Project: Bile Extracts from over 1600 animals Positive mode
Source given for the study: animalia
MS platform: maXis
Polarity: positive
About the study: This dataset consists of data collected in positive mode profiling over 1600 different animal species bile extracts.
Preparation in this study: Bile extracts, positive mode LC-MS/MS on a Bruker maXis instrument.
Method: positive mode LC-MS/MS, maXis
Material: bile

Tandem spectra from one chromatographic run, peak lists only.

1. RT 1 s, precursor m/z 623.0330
269.9378:5 289.9428:9 291.9385:5 329.9590:5 331.9518:12 351.9583:9 393.9704:20 413.9766:14 415.9727:16 455.9877:18 457.9843:6 475.9939:22 477.9889:42 540.0067:100 541.0083:12 558.0168:31 559.0153:5 623.0312:90

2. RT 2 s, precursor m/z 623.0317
287.9490:7 289.9417:7 331.9526:13 351.9589:12 353.9559:6 373.9657:6 393.9698:25 413.9761:16 415.9724:15 455.9868:18 457.9850:8 475.9929:23 477.9897:40 478.9828:6 540.0044:100 541.0098:15 558.0150:34 623.0322:92

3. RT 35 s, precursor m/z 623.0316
289.9410:10 331.9529:14 333.9486:6 351.9619:10 353.9562:7 373.9654:9 393.9695:23 395.9658:8 413.9760:13 415.9702:11 455.9893:19 457.9834:7 475.9920:28 477.9872:38 540.0067:100 541.0070:11 558.0137:39 623.0336:87

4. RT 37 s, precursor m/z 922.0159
112.0568:2 244.1160:2 258.1036:4 280.0951:6 290.1187:2 291.9684:3 296.0621:3 297.0522:3 307.0420:3 314.0845:6 353.0897:3 378.1095:2 444.1814:2 609.1285:3 677.9620:4 769.9810:2 790.0055:3 922.0131:100

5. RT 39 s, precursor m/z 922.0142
104.1083:4 151.9557:3 185.1280:3 221.0121:3 237.9734:3 242.0961:3 247.0957:3 258.0690:3 258.1207:3 280.0786:3 296.0746:3 360.1021:3 429.1812:3 540.1909:3 557.0419:3 789.9860:3 791.0073:3 922.0163:100

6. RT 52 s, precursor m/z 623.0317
287.9477:7 289.9417:9 331.9530:12 351.9570:8 393.9678:20 395.9660:5 413.9773:19 415.9723:15 455.9880:24 457.9825:7 475.9905:21 477.9885:40 478.9845:6 540.0045:100 541.0062:12 558.0160:32 559.0266:5 623.0317:83

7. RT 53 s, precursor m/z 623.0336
287.9492:5 289.9407:8 329.9601:6 331.9501:11 351.9574:9 373.9667:6 391.9727:5 393.9683:24 413.9777:19 415.9705:14 455.9911:23 457.9863:6 475.9948:24 477.9900:39 540.0047:100 541.0087:14 558.0167:35 623.0305:86

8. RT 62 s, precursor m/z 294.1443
103.0576:10 117.0493:7 118.0598:6 120.0808:100 121.0804:10 128.9914:7 137.0411:7 149.0475:6 157.1068:8 162.1098:6 164.1000:7 165.0475:7 166.0874:34 167.0721:6 186.0710:6 192.0781:8 256.1705:9 282.1801:9

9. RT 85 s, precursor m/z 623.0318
289.9429:8 290.9270:6 331.9512:10 351.9613:11 353.9554:6 393.9689:22 395.9665:5 413.9742:16 415.9711:14 455.9884:21 457.9790:7 475.9917:23 477.9888:36 478.9871:6 540.0048:100 541.0090:12 558.0156:33 623.0325:89

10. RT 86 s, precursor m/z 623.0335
269.9373:6 287.9456:6 289.9408:8 290.9285:5 331.9516:14 351.9592:10 353.9541:5 393.9695:24 413.9744:17 415.9715:16 455.9866:19 457.9826:7 475.9915:27 477.9905:37 540.0059:100 541.0082:9 558.0181:35 623.0323:92

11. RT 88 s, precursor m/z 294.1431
101.0715:20 103.0536:10 119.0501:5 120.0818:100 121.0653:5 121.0912:4 136.0748:33 137.0378:4 147.1111:4 166.0509:6 166.0892:27 167.0865:4 173.0383:5 186.0787:4 198.1312:4 208.0302:4 232.0858:4 275.0180:5

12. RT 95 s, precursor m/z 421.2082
109.0269:6 112.0490:7 136.0738:7 146.0601:100 149.0170:8 158.0238:7 158.0553:7 159.0737:10 167.0751:7 189.0322:6 191.0839:8 197.1223:10 202.0504:7 203.1033:21 219.0783:11 237.0847:18 259.9821:6 376.8050:7

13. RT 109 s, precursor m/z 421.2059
103.0564:7 136.0664:7 146.0580:100 147.0655:17 148.0587:8 150.0387:6 157.0768:6 157.1249:13 158.0938:6 168.0736:7 183.1352:7 190.9820:7 213.1031:7 219.0689:7 237.0711:15 277.1104:6 288.0486:7 411.0762:6

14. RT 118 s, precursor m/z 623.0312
289.9436:8 290.9239:6 331.9532:14 333.9484:5 351.9594:11 353.9532:6 373.9661:5 393.9706:26 413.9753:16 415.9725:15 455.9871:20 457.9765:7 475.9936:24 477.9895:41 540.0057:100 541.0080:13 558.0162:31 623.0326:97

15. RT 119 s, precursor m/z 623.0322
289.9422:7 291.9360:5 329.9588:5 331.9519:11 333.9510:5 351.9592:8 373.9650:5 393.9687:23 413.9759:16 415.9713:15 455.9872:19 457.9821:6 475.9930:24 477.9906:39 540.0056:100 541.0068:12 558.0173:32 623.0307:85

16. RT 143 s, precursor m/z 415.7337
129.1012:48 136.0598:42 157.0975:37 161.0883:21 171.0718:30 173.1234:40 184.0699:28 185.1649:100 189.0880:37 213.1599:55 215.1022:25 231.1688:40 244.1230:31 248.1646:21 270.1406:29 284.1041:29 284.1254:25 371.1564:22

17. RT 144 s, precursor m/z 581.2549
102.0574:32 120.0802:22 141.0650:29 158.0900:100 159.0756:43 166.0868:73 169.0594:29 185.0951:21 186.0856:99 187.0695:33 203.1048:18 213.0872:35 231.1022:29 256.0938:28 267.1302:55 298.1030:24 315.1288:66 316.1241:24

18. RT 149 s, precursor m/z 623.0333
287.9468:5 289.9449:8 331.9525:11 351.9573:8 353.9532:5 393.9708:24 395.9623:5 413.9751:13 415.9671:15 455.9883:18 457.9844:5 475.9934:22 477.9895:36 540.0068:100 541.0032:10 558.0189:32 559.0236:5 623.0326:94

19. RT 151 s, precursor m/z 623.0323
125.9882:5 289.9420:9 290.9223:5 331.9492:14 351.9570:11 353.9550:5 393.9702:25 413.9776:16 415.9738:15 455.9841:20 457.9836:8 475.9944:24 477.9875:43 478.9777:6 540.0050:100 541.0013:10 558.0171:37 623.0326:93

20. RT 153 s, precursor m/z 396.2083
101.0756:5 126.0800:3 129.1040:7 136.0744:11 142.1244:12 143.1121:4 155.0797:4 156.0824:5 167.0536:4 182.0809:7 183.0970:3 184.0824:4 187.1432:100 188.1420:7 201.1224:5 215.1352:9 240.1271:3 256.0900:4

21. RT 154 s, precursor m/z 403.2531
100.0763:3 101.0722:8 127.0852:3 129.1046:5 145.0609:5 145.0958:100 146.0989:7 157.1020:5 157.1346:17 158.1389:3 173.0938:59 174.0963:4 185.1294:9 185.1652:7 231.1690:19 232.1816:4 241.1540:4 401.2886:5

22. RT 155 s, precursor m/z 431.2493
102.0568:12 112.0767:8 132.1012:26 142.0890:7 155.0826:31 156.1021:8 157.1359:11 173.0929:27 187.1095:7 187.1436:7 197.1325:7 201.0858:37 201.1231:100 202.1276:10 203.1371:19 213.0810:7 229.1135:62 300.1514:8

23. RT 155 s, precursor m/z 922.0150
159.0684:1 166.0885:1 211.0821:1 295.1336:1 301.0734:19 303.0596:1 360.2133:1 451.2203:1 458.2100:1 500.1541:1 565.9567:1 581.5803:1 677.9354:1 677.9823:2 724.0512:1 769.6495:1 789.9628:2 922.0126:100

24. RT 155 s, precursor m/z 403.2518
101.0725:8 110.0638:5 120.0776:4 127.0843:3 145.0653:6 145.0975:100 146.0980:6 157.1320:15 173.0923:50 174.0936:3 185.1280:8 185.1632:6 187.1042:4 231.1667:17 232.1732:4 286.1856:4 288.2006:3 401.2702:4

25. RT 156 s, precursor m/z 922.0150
201.1351:2 204.0764:1 295.1661:1 301.0665:14 302.0688:4 320.1250:1 330.1845:1 444.2396:1 565.9490:1 622.0410:1 623.2923:1 630.3164:1 653.0908:1 677.9843:1 689.2773:1 789.9093:1 789.9851:3 922.0121:100

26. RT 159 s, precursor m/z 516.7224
102.0535:17 110.0704:18 129.0997:14 130.0515:22 136.0746:30 148.0600:100 173.1305:15 186.0836:17 195.0838:12 201.1239:11 215.1393:11 219.0973:37 252.1073:19 269.1186:14 287.1317:24 288.1207:11 323.1791:20 351.1815:16

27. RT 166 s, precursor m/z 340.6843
110.0728:16 120.0799:36 129.1029:25 144.0810:12 147.1134:26 162.0895:22 171.1120:13 175.1100:11 181.0960:21 199.1024:9 201.1234:9 207.1124:100 208.1160:12 213.1269:12 226.1089:9 230.1468:9 237.1097:14 248.1581:33

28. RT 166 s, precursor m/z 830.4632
129.1003:19 187.1055:14 213.1563:14 217.1110:9 244.1252:29 248.1612:9 256.1349:18 284.1225:40 300.1967:9 363.1857:10 371.1562:18 412.2141:43 531.2763:53 532.2702:19 618.2816:9 618.3232:21 812.4420:11 830.4636:100

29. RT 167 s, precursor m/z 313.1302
110.0711:100 120.0793:19 129.1024:22 136.0865:19 156.0746:52 157.1254:11 166.0594:15 181.1050:36 182.0399:13 192.0777:39 209.0562:12 209.1002:83 210.1045:15 219.1278:16 235.1145:38 253.1230:29 254.1490:13 263.1135:11

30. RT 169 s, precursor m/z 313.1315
110.0724:100 120.0796:14 129.0972:14 136.0848:22 138.0637:9 156.0755:64 157.1337:37 164.0848:8 164.1110:8 166.0598:13 181.1067:34 192.0780:22 209.1033:63 209.1406:17 235.1149:14 237.1385:12 253.1311:16 308.1687:10
